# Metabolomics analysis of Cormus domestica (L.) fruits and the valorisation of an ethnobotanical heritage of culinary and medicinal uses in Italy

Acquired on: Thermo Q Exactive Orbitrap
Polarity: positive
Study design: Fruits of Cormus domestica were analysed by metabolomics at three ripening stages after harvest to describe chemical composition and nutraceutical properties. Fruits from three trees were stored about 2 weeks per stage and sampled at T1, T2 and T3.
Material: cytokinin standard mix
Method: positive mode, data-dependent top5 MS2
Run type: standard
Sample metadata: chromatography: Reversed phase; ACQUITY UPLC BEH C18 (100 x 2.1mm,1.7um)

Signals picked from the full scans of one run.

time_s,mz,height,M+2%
601,227.200,4.8e5,-
601,351.180,4.0e5,-
602,319.224,1.3e6,-
602,133.002,2.0e5,-
603,127.074,2.7e5,-
603,100.076,2.1e5,-
603,235.130,1.8e5,-
603,228.232,9.3e5,-
603,329.172,3.2e5,-
603,371.277,2.6e5,-
603,177.091,2.3e5,-
603,153.127,2.2e5,-
603,273.146,2.2e5,-
603,186.118,1.8e5,-
604,301.214,6.2e5,-
604,172.094,2.3e5,-
604,321.203,2.2e5,-
604,425.287,2.2e5,-
604,107.967,2.1e5,-
604,185.078,1.8e5,-
605,307.188,3.1e5,-
605,298.244,2.7e5,-
605,409.256,2.7e5,-
605,163.133,2.1e5,-
605,323.198,2.0e5,-
605,143.070,2.0e5,-
605,113.023,1.8e5,-
605,151.096,1.8e5,-
606,269.209,1.1e6,-
606,367.282,6.8e5,-
606,311.219,4.9e5,-
606,128.989,2.4e5,-
606,82.945,2.0e5,-
606,254.248,2.0e5,-
606,144.138,1.8e5,-
606,141.050,1.8e5,-
606,172.971,1.8e5,-
607,115.039,2.5e5,-
607,135.992,2.2e5,-
607,293.209,1.4e6,-
607,299.258,3.7e5,-
607,106.040,2.2e5,-
608,116.990,3.5e5,-
608,303.230,2.6e5,-
608,144.102,2.3e5,-
608,210.937,2.1e5,-
608,387.057,2.1e5,-
609,355.152,9.1e5,-
609,253.214,5.9e5,-
609,333.171,3.6e5,-
609,225.146,2.1e5,-
609,114.055,2.0e5,-
609,265.141,1.9e5,-
610,485.112,1.0e6,-
610,315.178,2.0e5,-
610,215.052,2.0e5,-
610,85.076,1.9e5,-
610,134.081,1.9e5,-
611,309.241,9.3e5,-
611,327.251,7.7e5,-
611,313.214,4.0e5,-
611,127.075,2.1e5,-
611,235.205,7.9e5,-
611,363.251,5.0e5,-
611,281.246,4.0e5,-
611,407.277,3.2e5,-
611,361.235,1.9e5,-
611,183.026,1.8e5,-
612,293.247,6.5e5,-
612,281.136,2.2e5,-
612,107.037,2.1e5,-
613,307.261,1.3e6,-
613,199.057,2.3e5,-
614,149.006,6.6e5,-
614,116.981,4.8e5,-
614,271.151,1.9e5,-
615,371.162,8.1e5,-
615,357.147,4.9e5,-
615,115.039,2.8e5,-
615,157.002,2.3e5,-
615,167.068,2.2e5,-
616,430.389,1.3e6,-
616,275.258,2.5e5,-
616,293.209,1.4e6,-
616,343.284,9.5e5,-
616,347.255,5.0e5,-
616,309.276,4.6e5,-
616,381.240,4.6e5,-
616,360.311,3.7e5,-
616,241.216,2.8e5,-
616,241.104,2.4e5,-
616,176.023,2.4e5,-
616,177.091,2.2e5,-
616,180.909,2.0e5,-
616,86.060,1.6e5,-
617,399.178,8.8e5,-
617,151.096,6.4e5,-
617,263.198,6.1e5,-
617,377.197,5.4e5,-
617,443.298,2.6e5,-
